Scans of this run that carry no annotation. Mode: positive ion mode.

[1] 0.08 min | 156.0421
Mz 55.9351 Int 3, Mz 72.9377 Int 71, Mz 73.9382 Int 4, Mz 74.0970 Int 16, Mz 74.9383 Int 3, Mz 90.9482 Int 31, Mz 108.9585 Int 9, Mz 113.9639 Int 100, Mz 114.9658 Int 10, Mz 115.9643 Int 11, Mz 128.9506 Int 4, Mz 130.0631 Int 13, Mz 131.9742 Int 68, Mz 132.9584 Int 2, Mz 132.9759 Int 5, Mz 133.9750 Int 5, Mz 156.0420 Int 98

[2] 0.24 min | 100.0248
Mz 55.9461 Int 1, Mz 56.9655 Int 19, Mz 58.9540 Int 1, Mz 58.9614 Int 1, Mz 58.9985 Int 17, Mz 59.9411 Int 1, Mz 59.9993 Int 2, Mz 71.9409 Int 1, Mz 71.9525 Int 1, Mz 77.0089 Int 18, Mz 78.0097 Int 2, Mz 82.0143 Int 16, Mz 83.0149 Int 1, Mz 95.0193 Int 5, Mz 100.0247 Int 100

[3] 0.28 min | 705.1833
Mz 71.9370 Int 5, Mz 85.0291 Int 10, Mz 158.9959 Int 9, Mz 170.9961 Int 8, Mz 181.8546 Int 7, Mz 189.0088 Int 6, Mz 191.0379 Int 16, Mz 200.0437 Int 13, Mz 261.0281 Int 10, Mz 265.9849 Int 7, Mz 279.0399 Int 10, Mz 281.0714 Int 20, Mz 362.0964 Int 14, Mz 363.0601 Int 25, Mz 381.0710 Int 18, Mz 423.0804 Int 100, Mz 543.1329 Int 44, Mz 705.1799 Int 28

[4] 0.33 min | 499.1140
Mz 143.0184 Int 8, Mz 145.0348 Int 8, Mz 155.0187 Int 10, Mz 173.0292 Int 12, Mz 185.0292 Int 14, Mz 197.0297 Int 8, Mz 215.0389 Int 7, Mz 217.0194 Int 53, Mz 227.0400 Int 9, Mz 229.0188 Int 10, Mz 235.0299 Int 15, Mz 245.0503 Int 100, Mz 246.0521 Int 12, Mz 247.0297 Int 14, Mz 257.0509 Int 10, Mz 263.0606 Int 12, Mz 275.0600 Int 10, Mz 277.0404 Int 12, Mz 301.0391 Int 10, Mz 319.0497 Int 15, Mz 337.0621 Int 17, Mz 499.1106 Int 10

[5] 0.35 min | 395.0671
Mz 143.0183 Int 9, Mz 145.0348 Int 11, Mz 159.0500 Int 12, Mz 161.0289 Int 13, Mz 169.0344 Int 68, Mz 171.0508 Int 9, Mz 173.0296 Int 7, Mz 181.0345 Int 15, Mz 187.0451 Int 71, Mz 189.0240 Int 16, Mz 199.0448 Int 24, Mz 213.0243 Int 18, Mz 231.0345 Int 25, Mz 257.0131 Int 10, Mz 274.9974 Int 8, Mz 275.0247 Int 100, Mz 276.0273 Int 11, Mz 287.0246 Int 35, Mz 293.0353 Int 21, Mz 305.0346 Int 8, Mz 335.0469 Int 8, Mz 377.0545 Int 10

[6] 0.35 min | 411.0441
Mz 98.9757 Int 30, Mz 116.9860 Int 18, Mz 124.9908 Int 11, Mz 134.9963 Int 11, Mz 143.0015 Int 40, Mz 158.9963 Int 19, Mz 161.0119 Int 49, Mz 170.9957 Int 14, Mz 177.0069 Int 20, Mz 185.0124 Int 22, Mz 186.9912 Int 13, Mz 189.0071 Int 15, Mz 203.0224 Int 27, Mz 205.0016 Int 47, Mz 223.0125 Int 36, Mz 229.0015 Int 10, Mz 245.0518 Int 15, Mz 247.0112 Int 11, Mz 248.9915 Int 49, Mz 267.0020 Int 45, Mz 291.0020 Int 100, Mz 309.0128 Int 38

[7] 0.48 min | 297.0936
Mz 70.0657 Int 6, Mz 108.8854 Int 6, Mz 122.0714 Int 17, Mz 179.1654 Int 7, Mz 183.0654 Int 7, Mz 293.1442 Int 7, Mz 297.0940 Int 100

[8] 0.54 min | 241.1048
Mz 196.1326 Int 55, Mz 241.1044 Int 100

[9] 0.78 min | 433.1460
Mz 175.0364 Int 15, Mz 175.2028 Int 7, Mz 197.1497 Int 7, Mz 271.9855 Int 10, Mz 386.8296 Int 7, Mz 433.1471 Int 100

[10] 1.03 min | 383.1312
Mz 67.0011 Int 5, Mz 67.9417 Int 5, Mz 73.0739 Int 5, Mz 159.0742 Int 5, Mz 159.1067 Int 5, Mz 185.0421 Int 9, Mz 192.8314 Int 5, Mz 262.2253 Int 6, Mz 295.1109 Int 6, Mz 383.1334 Int 100

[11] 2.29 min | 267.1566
Mz 55.0654 Int 5, Mz 267.1565 Int 100

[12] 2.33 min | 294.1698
Mz 49.9998 Int 5, Mz 50.9077 Int 6, Mz 56.9296 Int 6, Mz 87.0447 Int 17, Mz 94.9772 Int 7, Mz 153.0183 Int 7, Mz 179.1982 Int 8, Mz 190.1225 Int 25, Mz 205.1666 Int 7, Mz 208.1324 Int 32, Mz 229.0737 Int 8, Mz 286.2016 Int 7, Mz 294.1688 Int 100

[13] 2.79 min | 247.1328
Mz 61.9126 Int 5, Mz 66.0212 Int 6, Mz 124.0870 Int 11, Mz 229.1223 Int 10, Mz 247.1327 Int 100

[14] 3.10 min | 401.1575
Mz 204.0755 Int 12, Mz 219.1014 Int 2, Mz 299.9207 Int 2, Mz 305.3449 Int 2, Mz 401.1551 Int 100

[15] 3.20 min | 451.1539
Mz 91.8990 Int 11, Mz 137.0597 Int 100, Mz 235.7798 Int 5, Mz 256.2817 Int 6, Mz 285.1115 Int 11, Mz 451.1586 Int 91

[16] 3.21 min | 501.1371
Mz 123.0443 Int 10, Mz 145.0263 Int 17, Mz 169.8011 Int 5, Mz 185.0416 Int 11, Mz 201.9489 Int 6, Mz 217.0473 Int 11, Mz 460.3460 Int 6, Mz 501.1346 Int 100

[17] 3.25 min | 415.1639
Mz 189.0436 Int 2, Mz 209.0488 Int 2, Mz 227.0588 Int 26, Mz 245.0695 Int 100, Mz 246.0735 Int 5, Mz 263.0801 Int 72, Mz 264.0843 Int 4, Mz 268.0852 Int 6, Mz 286.0958 Int 2, Mz 415.1635 Int 32

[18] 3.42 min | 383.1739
Mz 70.0660 Int 4, Mz 112.0873 Int 3, Mz 211.0647 Int 5, Mz 229.0746 Int 100, Mz 230.0784 Int 6, Mz 247.0851 Int 56, Mz 248.0900 Int 3, Mz 252.0907 Int 7, Mz 270.1029 Int 2, Mz 383.1708 Int 16

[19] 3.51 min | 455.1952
Mz 65.9703 Int 2, Mz 133.9795 Int 3, Mz 239.0973 Int 4, Mz 283.0857 Int 26, Mz 293.1721 Int 25, Mz 301.0956 Int 100, Mz 302.0971 Int 5, Mz 319.1062 Int 7, Mz 320.6923 Int 3, Mz 324.1122 Int 6

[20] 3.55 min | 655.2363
Mz 72.9463 Int 5, Mz 205.0470 Int 100, Mz 218.0555 Int 20, Mz 232.0699 Int 26, Mz 233.1343 Int 6, Mz 415.1376 Int 19, Mz 429.1497 Int 26, Mz 549.5392 Int 7, Mz 563.7866 Int 7, Mz 610.6605 Int 7, Mz 655.2326 Int 12

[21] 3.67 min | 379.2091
Mz 91.9032 Int 4, Mz 98.0353 Int 4, Mz 209.1164 Int 6, Mz 216.9955 Int 6, Mz 279.1553 Int 7, Mz 379.2100 Int 100

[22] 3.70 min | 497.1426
Mz 120.1629 Int 2, Mz 137.0594 Int 21, Mz 149.0594 Int 3, Mz 177.0545 Int 13, Mz 187.0361 Int 10, Mz 201.0519 Int 16, Mz 218.0550 Int 13, Mz 253.2915 Int 3, Mz 277.0853 Int 3, Mz 285.1095 Int 3, Mz 299.0902 Int 4, Mz 302.0757 Int 100, Mz 303.0803 Int 5, Mz 311.0901 Int 10, Mz 383.8376 Int 3, Mz 433.1646 Int 7, Mz 497.1415 Int 76

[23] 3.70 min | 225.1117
Mz 67.0548 Int 14, Mz 81.0703 Int 19, Mz 83.0862 Int 12, Mz 91.0546 Int 44, Mz 93.0704 Int 22, Mz 95.0495 Int 14, Mz 105.0703 Int 19, Mz 107.0493 Int 20, Mz 107.0860 Int 13, Mz 109.0287 Int 43, Mz 111.0809 Int 17, Mz 133.1012 Int 86, Mz 151.1121 Int 28, Mz 161.0963 Int 48, Mz 165.0910 Int 13, Mz 167.0703 Int 19, Mz 171.0802 Int 16, Mz 179.1065 Int 38, Mz 180.1376 Int 14, Mz 189.0909 Int 34, Mz 207.1011 Int 21, Mz 225.1098 Int 100

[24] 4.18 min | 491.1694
Mz 98.0867 Int 4, Mz 109.8927 Int 4, Mz 121.0285 Int 100, Mz 167.0697 Int 5, Mz 282.7486 Int 5, Mz 321.1117 Int 18, Mz 353.1378 Int 35

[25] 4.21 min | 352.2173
Mz 85.8647 Int 4, Mz 93.0702 Int 5, Mz 137.0582 Int 5, Mz 173.0613 Int 4, Mz 182.1055 Int 4, Mz 237.0898 Int 16, Mz 261.0908 Int 5, Mz 265.0851 Int 20, Mz 266.0587 Int 5, Mz 266.0919 Int 5, Mz 282.0874 Int 12, Mz 292.1063 Int 6, Mz 293.0812 Int 29, Mz 297.1099 Int 5, Mz 310.0838 Int 7, Mz 320.1000 Int 5, Mz 321.1119 Int 8, Mz 325.1049 Int 21, Mz 333.2047 Int 4, Mz 352.2166 Int 100

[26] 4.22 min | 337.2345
Mz 79.9550 Int 3, Mz 123.0423 Int 4, Mz 127.9114 Int 3, Mz 155.0037 Int 3, Mz 277.0849 Int 6, Mz 306.0840 Int 5, Mz 309.1119 Int 4, Mz 319.1899 Int 8, Mz 322.0853 Int 8, Mz 323.0961 Int 4, Mz 325.1685 Int 4, Mz 337.2348 Int 100

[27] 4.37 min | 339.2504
Mz 91.0552 Int 2, Mz 95.0854 Int 2, Mz 137.0595 Int 4, Mz 161.0598 Int 3, Mz 219.0799 Int 3, Mz 247.0752 Int 4, Mz 253.0831 Int 2, Mz 261.0903 Int 2, Mz 264.0770 Int 3, Mz 279.1018 Int 5, Mz 289.0826 Int 3, Mz 307.0961 Int 19, Mz 308.0997 Int 4, Mz 311.1263 Int 3, Mz 339.2503 Int 100

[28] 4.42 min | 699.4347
Mz 229.0744 Int 11, Mz 241.1107 Int 3, Mz 247.0851 Int 6, Mz 251.0947 Int 3, Mz 259.1216 Int 2, Mz 269.1056 Int 18, Mz 287.1163 Int 7, Mz 333.1731 Int 8, Mz 351.1838 Int 14, Mz 369.1944 Int 100, Mz 370.1979 Int 9, Mz 387.2050 Int 49, Mz 388.2079 Int 5, Mz 410.2210 Int 4

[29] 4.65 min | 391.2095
Mz 71.0860 Int 5, Mz 77.9445 Int 4, Mz 132.0320 Int 4, Mz 210.8421 Int 4, Mz 217.8898 Int 4, Mz 255.0410 Int 5, Mz 272.9235 Int 5, Mz 391.2071 Int 100

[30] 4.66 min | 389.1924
Mz 114.0591 Int 6, Mz 147.8496 Int 5, Mz 165.1786 Int 9, Mz 306.8817 Int 7, Mz 343.1871 Int 11, Mz 389.1901 Int 100

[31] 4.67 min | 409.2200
Mz 57.8923 Int 2, Mz 67.9890 Int 3, Mz 71.0123 Int 2, Mz 79.9149 Int 3, Mz 123.0436 Int 7, Mz 155.9131 Int 3, Mz 229.0732 Int 7, Mz 247.0837 Int 4, Mz 267.0907 Int 14, Mz 268.0917 Int 5, Mz 285.1003 Int 24, Mz 286.1017 Int 7, Mz 369.1910 Int 10, Mz 387.2023 Int 6, Mz 409.2153 Int 100

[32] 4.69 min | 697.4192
Mz 121.0284 Int 5, Mz 161.0604 Int 5, Mz 207.8913 Int 5, Mz 229.0746 Int 53, Mz 230.0776 Int 13, Mz 247.0854 Int 35, Mz 248.0889 Int 6, Mz 269.1051 Int 11, Mz 285.1014 Int 7, Mz 343.7698 Int 5, Mz 351.1836 Int 6, Mz 369.1944 Int 100, Mz 370.1986 Int 10, Mz 385.1874 Int 9, Mz 386.1920 Int 8, Mz 387.2039 Int 87, Mz 658.9811 Int 5

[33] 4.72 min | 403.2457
Mz 94.0962 Int 6, Mz 95.9898 Int 6, Mz 151.0382 Int 6, Mz 180.0374 Int 6, Mz 181.0486 Int 10, Mz 295.1569 Int 7, Mz 403.2493 Int 100

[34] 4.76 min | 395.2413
Mz 55.0153 Int 8, Mz 98.0526 Int 7, Mz 167.0693 Int 10, Mz 202.8383 Int 8, Mz 217.9555 Int 9, Mz 271.0906 Int 10, Mz 278.0533 Int 9, Mz 395.2443 Int 100

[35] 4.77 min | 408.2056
Mz 58.0735 Int 6, Mz 61.0839 Int 6, Mz 229.0746 Int 100, Mz 247.0846 Int 50, Mz 285.1000 Int 9, Mz 367.1783 Int 18

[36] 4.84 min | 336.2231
Mz 58.9180 Int 7, Mz 93.0703 Int 10, Mz 95.0862 Int 9, Mz 107.0859 Int 13, Mz 126.8613 Int 8, Mz 139.9707 Int 7, Mz 193.0839 Int 8, Mz 196.0807 Int 8, Mz 237.1084 Int 15, Mz 238.1156 Int 8, Mz 258.0457 Int 8, Mz 317.2086 Int 22, Mz 318.2124 Int 15, Mz 336.2216 Int 100

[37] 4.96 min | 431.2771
Mz 54.9104 Int 21, Mz 91.9037 Int 30, Mz 161.0271 Int 26, Mz 288.8177 Int 33, Mz 371.2190 Int 100

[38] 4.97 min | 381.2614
Mz 93.0708 Int 5, Mz 95.0859 Int 5, Mz 109.1014 Int 5, Mz 153.0526 Int 4, Mz 253.1050 Int 11, Mz 306.0873 Int 5, Mz 363.2109 Int 7, Mz 381.2641 Int 100

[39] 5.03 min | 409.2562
Mz 77.9391 Int 3, Mz 116.9685 Int 2, Mz 409.2599 Int 100

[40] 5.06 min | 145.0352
Mz 84.9602 Int 11, Mz 97.0081 Int 8, Mz 99.0446 Int 2, Mz 102.9706 Int 2, Mz 105.0701 Int 3, Mz 117.0701 Int 4, Mz 121.9665 Int 11, Mz 122.0195 Int 100, Mz 145.0354 Int 5

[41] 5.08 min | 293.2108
Mz 55.0550 Int 9, Mz 67.0549 Int 12, Mz 71.0862 Int 16, Mz 79.0546 Int 9, Mz 81.0705 Int 18, Mz 91.0546 Int 9, Mz 93.0703 Int 18, Mz 95.0496 Int 25, Mz 95.0862 Int 16, Mz 99.0808 Int 16, Mz 105.0703 Int 10, Mz 107.0860 Int 13, Mz 109.1013 Int 9, Mz 119.0859 Int 11, Mz 133.1012 Int 11, Mz 137.0966 Int 11, Mz 145.1013 Int 10, Mz 149.0959 Int 15, Mz 151.1118 Int 30, Mz 163.1120 Int 13, Mz 275.2007 Int 43, Mz 293.2097 Int 100

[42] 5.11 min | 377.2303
Mz 74.8938 Int 6, Mz 188.9964 Int 6, Mz 214.2446 Int 7, Mz 270.2117 Int 6, Mz 331.1862 Int 12, Mz 377.2304 Int 100

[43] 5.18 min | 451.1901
Mz 91.0546 Int 23, Mz 107.0482 Int 4, Mz 137.0596 Int 26, Mz 167.0856 Int 48, Mz 181.0640 Int 9, Mz 185.0959 Int 7, Mz 198.0677 Int 13, Mz 213.0910 Int 100, Mz 214.0957 Int 8, Mz 249.0909 Int 14, Mz 271.0962 Int 8, Mz 283.0966 Int 5, Mz 286.8934 Int 5, Mz 301.2348 Int 5, Mz 312.1120 Int 6, Mz 313.1208 Int 8, Mz 314.1319 Int 8, Mz 327.1379 Int 39, Mz 360.1350 Int 16, Mz 373.1422 Int 27, Mz 434.0477 Int 5, Mz 451.1870 Int 10

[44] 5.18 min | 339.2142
Mz 56.0263 Int 6, Mz 57.0406 Int 5, Mz 83.0860 Int 7, Mz 137.0605 Int 7, Mz 151.1121 Int 11, Mz 171.9779 Int 7, Mz 219.0801 Int 8, Mz 296.7450 Int 7, Mz 307.0957 Int 19, Mz 339.2153 Int 100

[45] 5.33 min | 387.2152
Mz 69.0705 Int 6, Mz 83.0862 Int 8, Mz 125.0961 Int 14, Mz 137.0596 Int 17, Mz 387.2123 Int 100

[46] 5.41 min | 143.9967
Mz 55.0550 Int 2, Mz 56.9655 Int 9, Mz 60.9585 Int 3, Mz 70.0132 Int 3, Mz 71.0499 Int 3, Mz 79.0185 Int 20, Mz 84.9602 Int 100, Mz 88.0237 Int 19, Mz 97.0081 Int 4, Mz 102.9706 Int 21, Mz 116.0023 Int 4, Mz 117.0701 Int 2, Mz 120.0241 Int 5, Mz 120.9810 Int 12, Mz 121.9664 Int 13, Mz 122.0194 Int 43, Mz 128.0621 Int 4, Mz 134.0124 Int 8, Mz 143.9968 Int 3

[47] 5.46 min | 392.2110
Mz 56.9655 Int 6, Mz 59.9473 Int 5, Mz 120.0789 Int 5, Mz 180.0721 Int 5, Mz 199.0629 Int 5, Mz 211.0622 Int 5, Mz 213.0797 Int 44, Mz 229.0744 Int 56, Mz 231.0903 Int 37, Mz 239.0965 Int 11, Mz 241.0742 Int 30, Mz 243.0894 Int 24, Mz 247.0850 Int 29, Mz 257.1072 Int 8, Mz 259.0848 Int 20, Mz 261.1001 Int 14, Mz 333.1725 Int 32, Mz 351.1838 Int 98, Mz 352.1884 Int 10, Mz 369.1946 Int 100, Mz 370.1989 Int 9, Mz 392.2083 Int 9

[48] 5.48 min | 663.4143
Mz 221.8790 Int 5, Mz 229.0745 Int 12, Mz 239.0946 Int 10, Mz 241.0742 Int 25, Mz 259.0842 Int 20, Mz 333.1722 Int 12, Mz 351.1845 Int 56, Mz 369.1939 Int 100, Mz 370.1970 Int 9, Mz 441.3935 Int 6, Mz 608.0869 Int 7

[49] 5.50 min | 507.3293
Mz 175.1114 Int 7, Mz 239.0928 Int 7, Mz 335.2191 Int 16, Mz 361.0025 Int 8, Mz 436.9233 Int 8, Mz 507.3336 Int 100

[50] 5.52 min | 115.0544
Mz 55.9351 Int 10, Mz 56.9655 Int 12, Mz 65.9259 Int 3, Mz 69.0707 Int 5, Mz 71.0298 Int 28, Mz 72.0285 Int 4, Mz 72.0813 Int 8, Mz 72.9377 Int 100, Mz 73.9381 Int 11, Mz 74.0971 Int 3, Mz 74.9316 Int 4, Mz 74.9382 Int 23, Mz 80.0349 Int 9, Mz 90.9481 Int 42, Mz 91.9487 Int 7, Mz 92.9485 Int 8, Mz 97.0654 Int 4, Mz 98.0964 Int 5, Mz 103.0554 Int 3, Mz 108.9585 Int 10, Mz 110.9584 Int 4, Mz 115.0544 Int 93

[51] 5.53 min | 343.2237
Mz 67.0548 Int 6, Mz 97.0346 Int 4, Mz 343.2239 Int 100

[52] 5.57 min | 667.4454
Mz 241.1107 Int 30, Mz 259.1215 Int 31, Mz 335.1894 Int 4, Mz 353.1997 Int 90, Mz 354.2019 Int 10, Mz 371.2102 Int 100, Mz 372.2131 Int 12, Mz 389.2217 Int 4, Mz 394.2274 Int 9, Mz 570.1406 Int 3, Mz 667.4482 Int 5

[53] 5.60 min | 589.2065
Mz 107.0494 Int 4, Mz 137.0596 Int 42, Mz 151.0750 Int 7, Mz 161.0596 Int 17, Mz 163.0750 Int 9, Mz 175.0752 Int 12, Mz 177.0908 Int 11, Mz 189.0545 Int 100, Mz 189.0904 Int 14, Mz 190.0580 Int 5, Mz 201.0545 Int 5, Mz 203.0701 Int 5, Mz 205.0496 Int 15, Mz 247.0596 Int 26, Mz 265.0855 Int 8, Mz 293.1168 Int 9, Mz 297.1117 Int 12, Mz 311.1270 Int 4, Mz 313.1425 Int 6, Mz 315.1230 Int 5, Mz 325.1422 Int 12, Mz 343.1531 Int 10

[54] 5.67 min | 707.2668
Mz 51.0226 Int 5, Mz 55.9678 Int 5, Mz 79.9887 Int 7, Mz 105.0338 Int 80, Mz 107.0495 Int 9, Mz 122.8719 Int 8, Mz 135.0416 Int 9, Mz 176.1731 Int 7, Mz 179.0312 Int 37, Mz 179.1043 Int 39, Mz 262.7282 Int 7, Mz 273.1456 Int 100, Mz 289.0674 Int 10, Mz 335.1452 Int 36, Mz 403.1078 Int 7, Mz 433.8760 Int 7, Mz 525.7300 Int 8, Mz 529.3457 Int 7, Mz 553.4944 Int 6, Mz 707.2770 Int 10

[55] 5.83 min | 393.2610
Mz 50.0020 Int 4, Mz 53.0578 Int 3, Mz 71.0863 Int 5, Mz 114.0208 Int 5, Mz 229.8663 Int 4, Mz 328.0710 Int 5, Mz 360.9086 Int 4, Mz 375.2958 Int 4, Mz 393.2613 Int 100

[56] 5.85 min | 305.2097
Mz 67.0547 Int 6, Mz 69.0704 Int 6, Mz 71.0860 Int 7, Mz 79.0548 Int 5, Mz 81.0702 Int 5, Mz 85.0650 Int 8, Mz 91.0543 Int 6, Mz 93.0704 Int 9, Mz 95.0862 Int 11, Mz 105.0701 Int 10, Mz 107.0861 Int 7, Mz 109.0650 Int 6, Mz 121.1013 Int 10, Mz 133.1010 Int 8, Mz 135.1163 Int 6, Mz 147.0811 Int 5, Mz 149.1325 Int 7, Mz 175.0750 Int 17, Mz 259.2051 Int 6, Mz 265.1789 Int 6, Mz 287.1642 Int 10, Mz 305.2092 Int 100

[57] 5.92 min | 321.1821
Mz 69.0704 Int 4, Mz 71.0861 Int 2, Mz 77.0811 Int 2, Mz 81.0704 Int 4, Mz 85.1014 Int 2, Mz 91.0544 Int 3, Mz 93.0702 Int 4, Mz 95.0856 Int 4, Mz 99.0805 Int 3, Mz 105.0706 Int 2, Mz 107.0857 Int 3, Mz 119.0855 Int 3, Mz 123.1163 Int 3, Mz 127.8740 Int 2, Mz 151.1112 Int 4, Mz 159.1165 Int 4, Mz 179.1060 Int 2, Mz 257.1894 Int 2, Mz 280.1502 Int 2, Mz 303.1934 Int 3, Mz 303.2290 Int 3, Mz 321.1806 Int 100

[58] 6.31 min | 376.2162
Mz 56.0210 Int 3, Mz 63.0027 Int 3, Mz 120.9930 Int 3, Mz 163.1030 Int 4, Mz 243.1338 Int 4, Mz 263.1527 Int 3, Mz 268.2070 Int 4, Mz 317.1776 Int 32, Mz 318.1836 Int 5, Mz 329.1457 Int 4, Mz 334.1511 Int 7, Mz 335.1514 Int 5, Mz 335.1884 Int 100, Mz 335.2206 Int 47, Mz 336.1914 Int 9, Mz 336.2261 Int 5, Mz 353.1991 Int 32, Mz 354.2020 Int 5, Mz 358.2049 Int 8

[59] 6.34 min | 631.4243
Mz 317.1784 Int 30, Mz 318.1820 Int 3, Mz 335.1892 Int 100, Mz 336.1924 Int 8, Mz 353.1998 Int 26, Mz 354.2032 Int 3, Mz 358.2058 Int 5

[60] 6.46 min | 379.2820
Mz 56.9456 Int 5, Mz 91.8964 Int 6, Mz 95.0863 Int 5, Mz 122.9985 Int 5, Mz 137.9921 Int 5, Mz 148.0754 Int 10, Mz 349.8676 Int 6, Mz 379.2823 Int 100

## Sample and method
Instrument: Q Exactive
Method: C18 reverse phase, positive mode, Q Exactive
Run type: blank
Data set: ONR Primary - Stool and Plasma
Keywords: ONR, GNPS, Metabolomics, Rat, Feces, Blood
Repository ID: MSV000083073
